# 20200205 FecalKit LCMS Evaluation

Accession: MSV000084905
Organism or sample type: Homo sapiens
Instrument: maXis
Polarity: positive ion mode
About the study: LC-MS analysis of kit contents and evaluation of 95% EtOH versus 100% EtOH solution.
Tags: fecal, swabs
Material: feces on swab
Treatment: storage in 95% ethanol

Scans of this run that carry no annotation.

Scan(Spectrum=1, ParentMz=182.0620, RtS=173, m_z=[122.0720, 136.0516, 137.0569, 138.9418, 141.9328, 142.0363, 159.9459, 164.0494, 165.0536, 182.0619], rel=[6, 72, 9, 4, 13, 4, 8, 100, 14, 12])

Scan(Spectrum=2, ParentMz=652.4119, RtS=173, m_z=[87.0148, 89.0304, 133.0618, 177.0939, 180.0847, 221.1223, 344.1626, 635.3854, 636.3912, 652.4146], rel=[4, 32, 31, 13, 3, 6, 3, 37, 14, 100])

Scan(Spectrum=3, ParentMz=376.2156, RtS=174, m_z=[86.0661, 120.0552, 211.1278, 217.1214, 219.1316, 229.1408, 245.1161, 263.1260, 264.1268, 376.2153], rel=[17, 32, 19, 15, 13, 14, 14, 79, 12, 100])

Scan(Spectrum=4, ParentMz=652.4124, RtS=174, m_z=[89.0298, 133.0624, 177.0900, 180.0820, 182.0621, 635.3867, 636.3916, 649.2331, 649.3414, 652.4106], rel=[33, 31, 8, 9, 7, 42, 7, 7, 7, 100])

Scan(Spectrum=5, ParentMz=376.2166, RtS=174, m_z=[86.0671, 120.0559, 217.1202, 219.1352, 229.1411, 245.1177, 247.1300, 263.1254, 279.1602, 376.2165], rel=[24, 72, 22, 18, 24, 30, 16, 92, 19, 100])

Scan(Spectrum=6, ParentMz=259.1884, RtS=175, m_z=[86.0661, 146.0953, 160.1134, 161.1136, 185.1444, 186.1443, 213.1424, 238.0423, 243.0795, 259.1888], rel=[44, 18, 100, 11, 17, 6, 6, 4, 5, 67])

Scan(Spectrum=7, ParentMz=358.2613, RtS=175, m_z=[86.0667, 89.0304, 132.0766, 180.0838, 199.1638, 200.1706, 227.1603, 228.1629, 245.1719, 358.2613], rel=[92, 17, 9, 11, 68, 11, 100, 11, 36, 20])

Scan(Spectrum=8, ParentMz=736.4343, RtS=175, m_z=[87.0146, 89.0300, 99.0155, 133.0618, 155.0474, 173.0629, 177.0934, 719.4064, 720.4135, 736.4340], rel=[9, 23, 4, 26, 8, 5, 9, 31, 15, 100])

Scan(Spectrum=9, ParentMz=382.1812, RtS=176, m_z=[86.0665, 89.0296, 120.0552, 133.0620, 180.0836, 191.0985, 305.1765, 371.6882, 380.1697, 382.1812], rel=[4, 3, 9, 4, 3, 3, 3, 3, 3, 100])

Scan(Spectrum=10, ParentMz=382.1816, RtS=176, m_z=[86.0666, 89.0307, 116.0448, 120.0559, 191.0985, 205.0308, 379.6713, 380.1714, 380.1957, 382.1817], rel=[7, 8, 4, 12, 5, 7, 4, 4, 5, 100])

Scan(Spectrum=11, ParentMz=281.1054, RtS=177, m_z=[86.0667, 107.0218, 133.0411, 133.0760, 145.0418, 161.0376, 166.0668, 187.0599, 263.0919, 281.1060], rel=[35, 34, 13, 8, 17, 31, 9, 17, 18, 100])

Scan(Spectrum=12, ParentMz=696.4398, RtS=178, m_z=[89.0308, 133.0630, 177.0935, 187.0881, 679.4121, 680.4149, 681.4140, 693.3242, 694.3529, 696.4410], rel=[23, 30, 8, 4, 29, 11, 4, 5, 5, 100])

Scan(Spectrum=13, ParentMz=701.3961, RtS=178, m_z=[180.0835, 305.1773, 698.2675, 698.3714, 698.4680, 699.2000, 699.2556, 699.3698, 699.4525, 701.3951], rel=[2, 1, 2, 2, 2, 2, 2, 2, 1, 100])

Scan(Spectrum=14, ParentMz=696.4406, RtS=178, m_z=[89.0297, 133.0636, 180.0815, 679.4152, 693.2653, 693.3138, 693.3622, 694.2292, 694.3381, 696.4380], rel=[21, 16, 11, 27, 8, 7, 7, 8, 7, 100])

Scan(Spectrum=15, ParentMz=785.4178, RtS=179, m_z=[89.0282, 133.0618, 180.0819, 764.4354, 765.4535, 781.4637, 782.3108, 782.4608, 783.4244, 785.4177], rel=[1, 1, 1, 1, 1, 3, 1, 2, 1, 100])

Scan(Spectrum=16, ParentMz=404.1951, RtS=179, m_z=[89.0308, 133.0630, 180.0832, 230.0972, 252.1134, 393.2057, 393.7047, 401.6886, 402.1840, 404.1949], rel=[10, 5, 4, 4, 6, 5, 4, 6, 5, 100])

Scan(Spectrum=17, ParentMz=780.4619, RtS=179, m_z=[87.0153, 89.0304, 99.0167, 133.0619, 155.0485, 177.0939, 180.0821, 763.4357, 764.4332, 780.4615], rel=[6, 23, 8, 24, 13, 9, 6, 28, 9, 100])

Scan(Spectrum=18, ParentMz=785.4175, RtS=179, m_z=[89.0306, 180.0816, 764.4406, 765.4423, 781.4664, 782.3585, 782.4643, 783.3241, 783.4705, 785.4173], rel=[1, 1, 1, 1, 3, 1, 2, 1, 1, 100])

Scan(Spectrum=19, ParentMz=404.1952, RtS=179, m_z=[89.0304, 133.0647, 180.0827, 230.0980, 252.1115, 296.1422, 393.2041, 393.7053, 401.6874, 404.1955], rel=[11, 4, 3, 4, 4, 4, 7, 4, 4, 100])

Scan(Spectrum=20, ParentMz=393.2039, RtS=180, m_z=[86.0661, 87.0142, 89.0298, 99.0170, 111.0157, 133.0627, 227.1600, 351.0745, 391.1928, 393.1992], rel=[20, 34, 100, 23, 19, 69, 40, 21, 26, 31])

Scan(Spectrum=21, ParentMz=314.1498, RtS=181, m_z=[83.0554, 126.0666, 127.0700, 168.0815, 180.0830, 196.1158, 236.1138, 278.1247, 296.1378, 314.1500], rel=[28, 79, 7, 6, 10, 10, 8, 13, 25, 100])

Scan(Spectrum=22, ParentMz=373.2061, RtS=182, m_z=[86.0662, 89.0293, 120.0544, 133.0612, 166.0674, 170.0403, 180.0841, 301.1526, 371.1551, 371.1940], rel=[35, 56, 33, 56, 40, 100, 58, 22, 33, 30])

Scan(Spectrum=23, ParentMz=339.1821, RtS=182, m_z=[126.0652, 136.0517, 152.0495, 164.0498, 182.0624, 183.0668, 214.0910, 289.1439, 307.1570, 339.1832], rel=[6, 19, 9, 52, 100, 10, 7, 15, 13, 15])

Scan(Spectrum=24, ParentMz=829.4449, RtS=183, m_z=[89.0289, 133.0609, 180.0832, 339.1746, 808.4638, 825.4916, 826.3601, 826.4973, 827.4963, 829.4442], rel=[1, 1, 1, 1, 2, 4, 1, 3, 2, 100])

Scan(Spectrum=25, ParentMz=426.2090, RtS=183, m_z=[89.0294, 133.0611, 180.0825, 230.0985, 393.2066, 415.2180, 415.7173, 423.7018, 424.2068, 426.2103], rel=[6, 4, 3, 4, 2, 3, 3, 7, 2, 100])

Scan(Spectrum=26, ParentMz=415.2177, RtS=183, m_z=[87.0147, 89.0311, 99.0175, 111.0170, 120.0549, 133.0624, 177.0936, 180.0822, 252.1124, 393.2016], rel=[20, 100, 21, 19, 21, 77, 20, 21, 19, 16])

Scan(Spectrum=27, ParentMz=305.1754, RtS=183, m_z=[120.0555, 121.0632, 124.0508, 138.0676, 166.0665, 168.0818, 180.0829, 181.0861, 245.1515, 305.1753], rel=[5, 4, 7, 13, 24, 8, 100, 16, 18, 66])

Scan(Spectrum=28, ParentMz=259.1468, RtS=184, m_z=[83.0551, 110.0443, 126.0666, 127.0706, 162.0827, 168.0815, 180.0912, 225.1187, 250.1392, 259.1466], rel=[24, 37, 74, 9, 32, 37, 13, 100, 12, 36])

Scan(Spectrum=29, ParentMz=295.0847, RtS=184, m_z=[173.0413, 178.0576, 207.0616, 221.0793, 225.0726, 249.0757, 267.0886, 268.0944, 277.0748, 295.0854], rel=[6, 6, 8, 12, 13, 22, 47, 9, 6, 100])

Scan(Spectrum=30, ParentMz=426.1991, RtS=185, m_z=[120.0546, 126.0669, 180.0828, 181.0858, 305.1757, 306.1774, 426.2051], rel=[3, 3, 100, 12, 36, 6, 2])

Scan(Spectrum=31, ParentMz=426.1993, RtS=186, m_z=[89.0302, 120.0546, 126.0667, 133.0627, 138.0677, 180.0825, 181.0858, 305.1752, 306.1782], rel=[6, 3, 4, 3, 2, 100, 13, 28, 5])

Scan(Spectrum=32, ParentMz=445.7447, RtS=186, m_z=[89.0303, 141.0434, 152.0485, 168.0827, 180.0827, 229.1164, 250.1291, 301.1430, 426.2406, 437.2321], rel=[73, 40, 40, 44, 90, 38, 35, 100, 40, 68])

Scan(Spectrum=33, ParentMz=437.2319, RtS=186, m_z=[86.0667, 89.0309, 99.0177, 111.0180, 126.0666, 133.0624, 180.0821, 296.1412, 393.1994, 437.2364], rel=[19, 100, 20, 14, 16, 41, 28, 15, 16, 25])

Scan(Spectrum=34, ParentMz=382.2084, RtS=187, m_z=[120.0567, 126.0665, 138.0681, 180.0825, 181.0856, 305.1750, 306.1779, 364.2051, 382.2086], rel=[3, 4, 3, 100, 12, 30, 5, 3, 3])

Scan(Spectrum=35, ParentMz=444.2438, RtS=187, m_z=[141.0430, 152.0490, 168.0833, 180.0835, 227.1021, 293.1743, 301.1440, 302.1453, 442.2256, 444.2446], rel=[9, 10, 10, 23, 6, 9, 43, 13, 7, 100])

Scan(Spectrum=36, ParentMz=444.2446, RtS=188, m_z=[141.0431, 152.0470, 166.0660, 168.0805, 180.0838, 227.1021, 229.1163, 301.1432, 302.1461, 444.2447], rel=[11, 13, 9, 11, 16, 13, 11, 59, 17, 100])

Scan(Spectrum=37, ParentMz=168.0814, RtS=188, m_z=[84.9300, 85.9330, 94.0345, 107.0455, 108.0547, 125.9618, 135.9946, 140.9290, 154.0564, 168.0813], rel=[52, 4, 4, 4, 87, 6, 5, 5, 4, 100])

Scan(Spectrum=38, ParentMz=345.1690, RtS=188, m_z=[126.0665, 178.0636, 180.0828, 184.0235, 190.0643, 202.0673, 327.1592, 328.1577, 343.1234, 345.1701], rel=[7, 5, 5, 4, 12, 6, 50, 5, 5, 100])

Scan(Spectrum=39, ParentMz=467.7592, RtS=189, m_z=[86.0671, 89.0294, 110.0445, 133.0609, 156.0563, 180.0816, 274.1274, 296.1432, 456.7692, 459.2468], rel=[56, 64, 80, 94, 72, 68, 50, 58, 52, 100])

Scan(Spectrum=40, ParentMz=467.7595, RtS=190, m_z=[86.0666, 89.0291, 120.0550, 133.0630, 156.0574, 180.0815, 448.2556, 459.2489, 459.7467, 466.2477], rel=[60, 100, 69, 87, 85, 77, 80, 90, 68, 63])

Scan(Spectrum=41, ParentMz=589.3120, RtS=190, m_z=[89.0301, 133.0621, 180.0828, 437.2276, 578.3181, 578.8206, 586.3024, 586.8102, 587.3029, 589.3102], rel=[9, 8, 9, 7, 14, 19, 15, 7, 8, 100])

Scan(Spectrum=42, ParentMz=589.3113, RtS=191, m_z=[89.0304, 133.0610, 177.0934, 180.0833, 578.3202, 578.8209, 586.3016, 586.8057, 587.2994, 589.3111], rel=[9, 9, 5, 6, 11, 13, 16, 7, 6, 100])

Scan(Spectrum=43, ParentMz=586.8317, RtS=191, m_z=[87.0130, 89.0301, 133.0623, 177.0924, 180.0831, 217.0890, 305.1444, 393.2010, 578.3233, 578.8212], rel=[25, 61, 63, 32, 28, 27, 26, 32, 100, 73])

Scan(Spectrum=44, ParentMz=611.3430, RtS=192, m_z=[180.0831, 285.1463, 343.1566, 344.1619, 345.1711, 470.2592, 486.2547, 608.3159, 609.3277, 611.3365], rel=[20, 12, 38, 37, 66, 36, 26, 13, 59, 100])

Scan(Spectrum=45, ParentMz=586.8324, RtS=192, m_z=[89.0301, 133.0609, 177.0946, 180.0825, 217.0904, 437.2298, 575.8432, 578.3196, 578.8206, 579.3229], rel=[40, 58, 35, 60, 28, 29, 29, 100, 94, 29])

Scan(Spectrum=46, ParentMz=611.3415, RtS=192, m_z=[180.0828, 343.1551, 344.1612, 345.1713, 470.2610, 486.2578, 600.8354, 608.3117, 609.3257, 611.3360], rel=[11, 15, 11, 37, 18, 15, 11, 12, 26, 100])

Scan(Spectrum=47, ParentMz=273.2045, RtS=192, m_z=[86.0670, 87.0718, 110.0450, 126.0666, 160.1125, 161.1161, 194.0993, 199.1621, 227.1108, 273.2074], rel=[98, 6, 7, 12, 100, 13, 8, 10, 5, 43])

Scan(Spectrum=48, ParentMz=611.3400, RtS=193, m_z=[133.0629, 345.1718, 346.1753, 470.2594, 486.2564, 600.3310, 600.8358, 608.3196, 609.3266, 611.3363], rel=[6, 28, 7, 14, 11, 8, 7, 9, 11, 100])

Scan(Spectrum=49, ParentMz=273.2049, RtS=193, m_z=[86.0665, 87.0670, 126.0686, 138.0679, 160.1128, 161.1139, 173.0319, 191.0396, 199.1625, 273.2036], rel=[90, 11, 10, 8, 100, 8, 7, 11, 10, 46])

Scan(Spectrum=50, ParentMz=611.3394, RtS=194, m_z=[166.0665, 345.1715, 346.1752, 470.2621, 486.2563, 600.3331, 608.3162, 608.8171, 609.3277, 611.3367], rel=[7, 40, 11, 29, 20, 7, 12, 7, 11, 100])

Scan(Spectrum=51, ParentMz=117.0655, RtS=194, m_z=[75.0126, 81.0393, 87.0154, 89.0307, 106.9626, 117.0657], rel=[21, 2, 7, 30, 2, 100])

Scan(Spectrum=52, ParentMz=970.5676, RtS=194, m_z=[136.0510, 233.1115, 261.1118, 358.1685, 471.2538, 558.2902, 744.3928, 745.4003, 746.3999, 970.5666], rel=[19, 17, 13, 22, 21, 17, 58, 32, 13, 100])

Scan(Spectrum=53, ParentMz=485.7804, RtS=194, m_z=[86.0665, 180.0831, 185.0740, 187.0897, 196.0845, 199.1640, 227.1626, 233.1123, 358.1670, 484.2512], rel=[36, 40, 19, 100, 17, 49, 26, 18, 23, 18])

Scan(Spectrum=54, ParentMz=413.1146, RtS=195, m_z=[148.0513, 177.0375, 305.1709, 313.0942, 365.1314, 394.1353, 411.1556, 411.2213, 411.2726, 413.1147], rel=[1, 1, 1, 1, 1, 1, 1, 2, 1, 100])

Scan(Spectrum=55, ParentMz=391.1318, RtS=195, m_z=[239.0541, 253.0715, 271.0830, 281.0684, 282.0715, 313.0969, 314.1000, 355.1094, 356.1140, 373.1210], rel=[9, 10, 33, 25, 7, 81, 15, 100, 20, 16])

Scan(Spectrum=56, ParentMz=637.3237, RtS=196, m_z=[271.1306, 285.1476, 343.1562, 344.1639, 345.1676, 469.2537, 470.2585, 512.2365, 633.8413, 637.3242], rel=[6, 5, 41, 77, 17, 8, 3, 7, 3, 100])

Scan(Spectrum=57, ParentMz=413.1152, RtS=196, m_z=[86.0671, 120.0565, 163.0528, 166.0672, 180.0843, 230.1153, 347.1340, 410.3092, 411.2355, 413.1158], rel=[2, 3, 2, 2, 7, 2, 4, 2, 4, 100])

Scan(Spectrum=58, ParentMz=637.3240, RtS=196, m_z=[269.1157, 271.1310, 284.1395, 285.1475, 343.1563, 344.1640, 345.1672, 469.2537, 512.2371, 637.3246], rel=[3, 8, 3, 8, 42, 77, 17, 9, 7, 100])

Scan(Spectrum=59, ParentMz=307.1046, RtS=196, m_z=[107.0591, 120.0560, 138.0693, 147.0947, 166.0676, 180.0831, 181.0844, 245.1500, 305.1828, 307.1037], rel=[8, 10, 6, 6, 11, 78, 17, 8, 9, 100])

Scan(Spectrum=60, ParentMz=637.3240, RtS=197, m_z=[271.1304, 285.1465, 343.1564, 344.1636, 345.1665, 469.2537, 470.2542, 512.2362, 513.2397, 637.3243], rel=[5, 5, 32, 64, 14, 7, 2, 5, 2, 100])

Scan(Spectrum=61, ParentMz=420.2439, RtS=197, m_z=[168.0788, 174.1084, 175.1111, 180.0834, 234.1340, 235.1352, 293.1743, 295.1523, 359.2241, 420.2432], rel=[10, 33, 10, 13, 80, 10, 16, 14, 13, 100])

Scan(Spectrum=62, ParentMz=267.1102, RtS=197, m_z=[147.0227, 149.0741, 165.0331, 189.0723, 203.0892, 207.0845, 211.0439, 231.0837, 249.0960, 267.1105], rel=[15, 17, 53, 24, 40, 100, 17, 22, 19, 82])

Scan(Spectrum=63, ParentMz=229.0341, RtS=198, m_z=[128.0382, 129.0453, 139.0308, 155.0368, 157.0429, 158.0463, 168.0383, 185.0420, 186.0430, 229.0348], rel=[5, 3, 4, 3, 17, 2, 2, 17, 2, 100])

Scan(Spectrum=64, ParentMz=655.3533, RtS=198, m_z=[89.0306, 133.0624, 177.0926, 644.3594, 644.8615, 645.3611, 652.3403, 652.8478, 653.3658, 655.3520], rel=[9, 8, 6, 17, 12, 9, 17, 9, 8, 100])

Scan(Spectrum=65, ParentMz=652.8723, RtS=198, m_z=[89.0301, 133.0618, 177.0922, 180.0845, 349.1741, 481.2603, 644.3595, 644.8638, 645.3671, 652.8679], rel=[52, 45, 20, 21, 18, 25, 100, 49, 20, 34])

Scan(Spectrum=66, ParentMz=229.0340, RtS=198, m_z=[128.0379, 129.0434, 139.0285, 157.0427, 158.0473, 184.0334, 185.0404, 186.0459, 195.0361, 229.0345], rel=[4, 2, 2, 20, 2, 2, 12, 4, 2, 100])

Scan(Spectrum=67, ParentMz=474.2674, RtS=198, m_z=[136.0635, 137.0665, 168.0818, 170.0734, 180.0830, 182.0730, 183.0757, 472.2190, 472.2458, 474.2672], rel=[23, 4, 4, 6, 9, 100, 15, 2, 2, 91])

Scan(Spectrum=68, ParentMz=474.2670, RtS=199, m_z=[136.0634, 168.0811, 170.0710, 180.0826, 182.0728, 183.0765, 460.3069, 471.9019, 472.2483, 474.2673], rel=[14, 3, 5, 5, 63, 6, 2, 2, 2, 100])

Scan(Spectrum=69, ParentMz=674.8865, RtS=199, m_z=[89.0306, 133.0617, 177.0928, 481.2599, 663.8983, 664.3959, 666.3739, 666.8759, 667.3766, 674.8779], rel=[81, 56, 33, 25, 33, 32, 100, 65, 37, 85])

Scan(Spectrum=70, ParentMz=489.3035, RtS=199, m_z=[86.0659, 180.0817, 196.0909, 199.1625, 263.1263, 264.1281, 361.1785, 362.1818, 486.2675, 487.2721], rel=[10, 14, 9, 7, 100, 17, 39, 15, 34, 21])

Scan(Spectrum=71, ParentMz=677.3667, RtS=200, m_z=[89.0299, 133.0620, 177.0919, 666.3772, 666.8764, 667.3782, 674.3566, 674.8705, 675.3681, 677.3647], rel=[8, 10, 5, 22, 17, 5, 18, 15, 7, 100])

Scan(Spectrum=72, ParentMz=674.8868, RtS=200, m_z=[89.0305, 133.0619, 177.0948, 180.0817, 481.2574, 663.8953, 666.3738, 666.8751, 667.3793, 674.8810], rel=[82, 60, 30, 28, 32, 31, 100, 73, 43, 76])

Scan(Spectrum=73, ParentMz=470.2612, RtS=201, m_z=[156.0545, 166.0661, 180.0827, 285.1468, 344.1664, 345.1712, 346.1739, 468.2444, 468.3039, 470.2614], rel=[6, 10, 9, 10, 10, 63, 11, 7, 15, 100])

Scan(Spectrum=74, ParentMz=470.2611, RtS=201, m_z=[156.0571, 166.0651, 180.0836, 211.1064, 285.1468, 344.1685, 345.1712, 346.1753, 468.3055, 470.2616], rel=[6, 11, 9, 5, 11, 6, 63, 13, 17, 100])

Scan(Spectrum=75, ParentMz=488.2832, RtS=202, m_z=[110.0448, 160.0661, 178.0780, 179.0809, 180.0817, 184.0895, 196.0901, 197.0937, 263.1247, 488.2834], rel=[3, 3, 24, 3, 5, 5, 69, 9, 4, 100])

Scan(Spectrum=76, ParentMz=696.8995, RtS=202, m_z=[89.0306, 133.0624, 177.0916, 437.2291, 481.2579, 525.2836, 685.9086, 688.3873, 688.8882, 689.3893], rel=[87, 71, 35, 30, 32, 27, 33, 100, 68, 31])

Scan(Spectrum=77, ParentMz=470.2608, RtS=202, m_z=[166.0656, 180.0830, 271.1314, 272.1386, 285.1472, 344.1628, 345.1719, 346.1753, 468.3039, 470.2616], rel=[5, 4, 3, 3, 6, 3, 47, 11, 3, 100])

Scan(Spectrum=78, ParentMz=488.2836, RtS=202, m_z=[110.0443, 160.0670, 168.0811, 178.0778, 179.0814, 180.0824, 184.0887, 196.0901, 197.0932, 488.2838], rel=[4, 4, 2, 35, 4, 6, 5, 85, 11, 100])

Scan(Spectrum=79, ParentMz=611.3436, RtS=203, m_z=[285.1468, 301.1436, 343.1556, 344.1637, 345.1675, 468.2455, 469.2503, 593.3333, 594.3373, 611.3449], rel=[13, 15, 22, 63, 15, 87, 27, 57, 23, 100])

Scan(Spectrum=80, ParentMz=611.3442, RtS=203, m_z=[285.1475, 301.1434, 343.1560, 344.1640, 345.1676, 468.2462, 469.2491, 593.3332, 594.3378, 611.3448], rel=[12, 11, 18, 38, 8, 57, 20, 48, 17, 100])

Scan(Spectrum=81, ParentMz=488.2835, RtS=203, m_z=[110.0441, 160.0661, 178.0779, 179.0802, 180.0837, 184.0901, 196.0902, 197.0935, 345.1368, 488.2847], rel=[5, 3, 31, 4, 7, 4, 80, 9, 3, 100])

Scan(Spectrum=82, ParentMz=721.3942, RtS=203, m_z=[89.0305, 133.0631, 177.0928, 710.4028, 710.9067, 711.4052, 718.3892, 718.9048, 719.4054, 721.3924], rel=[9, 9, 8, 24, 16, 10, 14, 21, 13, 100])

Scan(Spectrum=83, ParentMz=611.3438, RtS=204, m_z=[285.1480, 301.1436, 343.1559, 344.1642, 345.1671, 468.2449, 469.2490, 593.3335, 594.3367, 611.3442], rel=[14, 13, 19, 44, 10, 67, 20, 56, 22, 100])

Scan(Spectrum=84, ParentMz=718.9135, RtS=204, m_z=[89.0304, 133.0623, 177.0912, 180.0835, 489.2620, 710.4020, 710.9028, 711.4045, 716.4365, 718.9087], rel=[85, 76, 47, 29, 36, 100, 84, 47, 27, 86])

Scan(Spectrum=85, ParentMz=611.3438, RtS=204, m_z=[285.1471, 301.1429, 343.1559, 344.1634, 345.1683, 468.2453, 469.2481, 593.3332, 594.3362, 611.3441], rel=[11, 10, 15, 34, 7, 58, 16, 47, 21, 100])

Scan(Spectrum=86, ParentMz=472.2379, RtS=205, m_z=[168.0449, 180.0825, 181.0863, 303.1600, 304.1613, 345.1712, 347.1515, 348.1553, 470.2605, 472.2406], rel=[6, 100, 10, 39, 8, 10, 34, 7, 20, 59])

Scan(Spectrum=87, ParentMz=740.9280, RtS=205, m_z=[89.0298, 133.0618, 180.0825, 349.1689, 729.9374, 732.4142, 732.9189, 733.4255, 738.4560, 740.9258], rel=[98, 92, 62, 30, 59, 78, 88, 40, 37, 100])

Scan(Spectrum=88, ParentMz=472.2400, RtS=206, m_z=[124.0507, 138.0680, 168.0453, 180.0826, 181.0863, 303.1599, 304.1640, 347.1520, 348.1552, 472.2405], rel=[5, 3, 6, 100, 14, 52, 10, 48, 9, 81])

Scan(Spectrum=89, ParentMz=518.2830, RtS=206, m_z=[166.0654, 180.0844, 303.1592, 375.1834, 376.1873, 398.3356, 399.3396, 500.2723, 501.2757, 518.2838], rel=[15, 12, 8, 39, 9, 26, 9, 100, 31, 30])

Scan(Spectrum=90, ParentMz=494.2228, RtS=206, m_z=[89.0297, 133.0624, 180.0826, 202.0665, 369.1381, 398.3351, 399.3380, 416.3449, 474.3541, 494.2227], rel=[4, 3, 6, 10, 3, 100, 23, 3, 9, 33])

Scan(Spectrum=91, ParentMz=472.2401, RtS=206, m_z=[124.0510, 168.0823, 180.0825, 181.0859, 293.1733, 303.1593, 304.1622, 347.1517, 348.1533, 472.2405], rel=[5, 5, 100, 13, 10, 53, 9, 47, 10, 78])

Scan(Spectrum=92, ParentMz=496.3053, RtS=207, m_z=[398.3351, 399.3389, 400.3428, 494.2217, 496.3059], rel=[100, 32, 5, 6, 13])

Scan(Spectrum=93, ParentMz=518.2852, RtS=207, m_z=[166.0647, 180.0833, 305.1744, 375.1841, 376.1877, 398.3350, 399.3387, 500.2722, 501.2768, 518.2881], rel=[9, 13, 4, 23, 4, 97, 28, 73, 20, 100])

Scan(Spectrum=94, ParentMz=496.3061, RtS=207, m_z=[180.0822, 398.3354, 399.3385, 400.3403, 494.2229, 496.3055], rel=[2, 100, 29, 4, 4, 24])

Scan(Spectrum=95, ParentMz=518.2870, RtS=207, m_z=[89.0297, 166.0661, 180.0831, 375.1850, 398.3356, 399.3387, 400.3390, 500.2720, 501.2744, 518.2892], rel=[9, 5, 14, 16, 100, 27, 5, 45, 11, 80])

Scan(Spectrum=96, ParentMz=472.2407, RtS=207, m_z=[124.0508, 168.0463, 168.0812, 180.0827, 181.0861, 293.1768, 303.1600, 347.1521, 348.1541, 472.2413], rel=[6, 8, 8, 100, 17, 11, 36, 33, 7, 46])

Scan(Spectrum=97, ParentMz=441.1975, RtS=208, m_z=[117.0067, 145.0058, 149.0367, 177.0354, 178.0385, 180.0825, 265.1416, 266.1472, 291.1226, 441.1968], rel=[4, 27, 3, 100, 11, 3, 56, 9, 7, 41])

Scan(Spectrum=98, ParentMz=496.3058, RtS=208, m_z=[180.0826, 184.0539, 202.0666, 398.3349, 399.3391, 400.3435, 416.3471, 475.3549, 494.2241, 496.3056], rel=[4, 5, 9, 100, 28, 4, 2, 3, 15, 18])

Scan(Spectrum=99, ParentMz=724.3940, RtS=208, m_z=[180.0847, 285.1473, 307.1194, 345.1699, 473.2062, 474.2187, 475.2207, 599.3072, 600.3134, 724.3941], rel=[6, 5, 5, 9, 4, 34, 8, 34, 12, 100])

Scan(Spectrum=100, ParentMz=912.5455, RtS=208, m_z=[173.1078, 187.0878, 201.1070, 215.1225, 328.1790, 415.2118, 514.2823, 698.4131, 699.4119, 912.5447], rel=[17, 9, 18, 10, 8, 19, 8, 25, 15, 100])

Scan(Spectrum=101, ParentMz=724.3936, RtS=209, m_z=[166.0652, 180.0823, 307.1246, 345.1693, 474.2186, 475.2227, 599.3091, 600.3131, 601.3095, 724.3931], rel=[5, 11, 6, 11, 46, 14, 44, 12, 5, 100])

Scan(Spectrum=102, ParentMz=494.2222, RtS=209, m_z=[180.0818, 184.0533, 202.0666, 398.3353, 416.3465, 417.3528, 474.3548, 475.3557, 492.3666, 494.2233], rel=[9, 9, 26, 46, 100, 20, 37, 19, 11, 84])

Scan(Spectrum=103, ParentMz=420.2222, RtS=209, m_z=[126.0672, 220.0853, 221.0907, 235.1080, 236.1131, 295.1322, 296.1348, 417.3511, 418.3551, 420.2231], rel=[8, 4, 5, 12, 5, 97, 21, 5, 6, 100])

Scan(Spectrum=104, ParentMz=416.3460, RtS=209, m_z=[178.0636, 180.0832, 229.0827, 235.1082, 290.0909, 291.0949, 292.1076, 293.1092, 295.1335, 416.3465], rel=[3, 5, 3, 8, 17, 3, 7, 3, 26, 100])

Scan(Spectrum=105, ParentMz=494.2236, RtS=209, m_z=[180.0816, 184.0544, 202.0645, 398.3336, 416.3465, 417.3494, 474.3542, 475.3585, 494.2224], rel=[4, 5, 8, 8, 100, 21, 10, 3, 23])

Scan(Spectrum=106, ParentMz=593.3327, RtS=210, m_z=[166.0665, 180.0826, 344.1622, 345.1721, 346.1748, 468.2448, 469.2504, 470.2599, 591.3176, 593.3329], rel=[10, 6, 7, 34, 8, 29, 9, 14, 10, 100])

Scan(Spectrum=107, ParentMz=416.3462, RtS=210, m_z=[126.0665, 180.0824, 221.0885, 235.1074, 290.0940, 292.1085, 295.1321, 369.0563, 414.2049, 416.3463], rel=[3, 3, 3, 5, 9, 4, 11, 2, 3, 100])

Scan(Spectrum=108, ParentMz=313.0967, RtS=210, m_z=[83.0534, 126.0671, 211.0595, 253.0717, 254.0724, 256.0571, 271.0871, 291.1401, 295.0903, 313.0956], rel=[9, 15, 37, 100, 16, 13, 11, 5, 11, 10])

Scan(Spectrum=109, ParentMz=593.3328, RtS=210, m_z=[285.1483, 343.1559, 344.1641, 345.1713, 346.1735, 468.2467, 469.2497, 470.2595, 591.3166, 593.3331], rel=[6, 9, 12, 27, 6, 21, 7, 11, 10, 100])

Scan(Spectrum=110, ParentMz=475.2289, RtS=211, m_z=[180.0828, 181.0849, 293.1747, 303.1585, 304.1628, 305.1725, 347.1523, 472.2404, 473.2403, 475.2313], rel=[100, 17, 9, 13, 7, 8, 13, 15, 9, 43])

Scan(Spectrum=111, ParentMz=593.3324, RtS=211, m_z=[285.1471, 343.1563, 344.1634, 345.1699, 346.1739, 468.2456, 469.2504, 470.2614, 591.3173, 593.3321], rel=[12, 28, 43, 26, 5, 18, 7, 10, 10, 100])

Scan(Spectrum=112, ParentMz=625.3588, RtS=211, m_z=[285.1476, 343.1566, 344.1637, 468.2454, 469.2484, 593.3331, 594.3356, 622.0288, 623.0315, 625.3588], rel=[21, 25, 73, 100, 26, 76, 27, 83, 21, 60])

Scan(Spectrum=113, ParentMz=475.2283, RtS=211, m_z=[180.0827, 181.0858, 184.0786, 303.1609, 305.1754, 347.1535, 349.0951, 472.2340, 473.2429, 475.2284], rel=[100, 15, 18, 8, 7, 10, 7, 21, 14, 51])

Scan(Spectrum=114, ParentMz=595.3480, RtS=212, m_z=[166.0655, 285.1471, 343.1561, 344.1635, 345.1716, 346.1747, 470.2614, 471.2646, 593.3337, 595.3491], rel=[13, 15, 10, 19, 81, 16, 68, 20, 21, 100])

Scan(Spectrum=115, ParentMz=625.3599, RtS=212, m_z=[285.1483, 301.1439, 343.1565, 344.1642, 468.2448, 469.2494, 593.3338, 594.3364, 622.0287, 625.3612], rel=[18, 17, 21, 59, 100, 28, 88, 37, 49, 62])

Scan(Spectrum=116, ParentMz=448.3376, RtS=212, m_z=[128.0455, 159.0970, 161.1108, 180.0847, 255.1969, 273.2076, 430.3261, 431.3284, 432.3318, 448.3385], rel=[3, 3, 2, 4, 3, 6, 100, 34, 7, 31])

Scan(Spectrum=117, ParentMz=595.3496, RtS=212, m_z=[166.0655, 180.0822, 272.1383, 285.1470, 344.1634, 345.1720, 346.1746, 470.2614, 471.2646, 595.3494], rel=[26, 11, 9, 26, 15, 86, 32, 66, 34, 100])

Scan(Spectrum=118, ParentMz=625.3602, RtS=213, m_z=[285.1477, 301.1438, 343.1569, 344.1636, 468.2454, 469.2485, 593.3336, 594.3353, 622.0287, 625.3591], rel=[20, 24, 26, 69, 100, 37, 98, 39, 50, 76])
